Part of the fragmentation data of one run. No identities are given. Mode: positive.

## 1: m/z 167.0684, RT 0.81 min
small, up to 20%:
84.9601 95.0861 105.0343 144.0004 149.0956
large, over 20%:
167.0683

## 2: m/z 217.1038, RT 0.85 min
small, up to 20%:
100.9334 105.0327 121.0964 171.0051 198.0770 199.0862 207.0586 215.0201
large, over 20%:
217.1048

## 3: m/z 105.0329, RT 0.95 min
small, up to 20%:
104.9949 105.2264
large, over 20%:
105.0331 105.0696

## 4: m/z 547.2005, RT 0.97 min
small, up to 20%:
163.0792 205.0451 234.0800 243.1031 249.0450 257.9546 263.0700 271.0802 305.1359 307.1487 336.9575 337.0137 338.1169 339.1035 340.1139 345.1591 365.1454 370.1835 451.9311 499.2325
large, over 20%:
233.0770 337.1025

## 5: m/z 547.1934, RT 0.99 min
small, up to 20%:
191.0335 227.0534 229.9176 233.0825 234.0647 238.9935 250.7623 327.2245 333.1008 333.2071 337.0167 337.8750 338.0678 338.1098 339.0854 347.9596 361.2383 365.0457 365.1138 387.0370 417.1378
large, over 20%:
337.1059

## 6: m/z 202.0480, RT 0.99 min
small, up to 20%:
136.8354 170.0747
large, over 20%:
172.9557 183.1028 202.0460

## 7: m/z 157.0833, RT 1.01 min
small, up to 20%:
97.0654 105.0351 106.9857 124.9885
large, over 20%:
157.0827

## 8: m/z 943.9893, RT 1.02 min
small, up to 20%:
251.0179 266.9001 390.9077 479.1585 480.4908 634.2770 635.4070 657.9562 702.0632 722.0440 745.8829 751.9442 824.8544 911.7265 933.0858
large, over 20%:
943.9871

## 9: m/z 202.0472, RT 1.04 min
large, over 20%:
127.0750 139.0576 141.0786 161.1037 167.0608 183.0650 185.0666

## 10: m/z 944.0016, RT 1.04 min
small, up to 20%:
236.2199 267.1245 312.9445 326.1167 433.9290 466.9626 510.5500 630.0861 661.1652 790.0084 824.9382 902.0471
large, over 20%:
943.9987

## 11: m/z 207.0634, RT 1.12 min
small, up to 20%:
105.0030 153.1263 153.1462 178.0389 178.9849 197.0087
large, over 20%:
105.0370 207.0603

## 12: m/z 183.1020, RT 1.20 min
small, up to 20%:
178.0663
large, over 20%:
90.9358 98.8641 113.9569 139.1087 159.9680 164.0731 165.0931

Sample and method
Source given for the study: environmental samples
Instrument: maXis
Material: soil swab near human cadaver
Setting: temperate forest facility
Treatment: cadaver decomposition
Method: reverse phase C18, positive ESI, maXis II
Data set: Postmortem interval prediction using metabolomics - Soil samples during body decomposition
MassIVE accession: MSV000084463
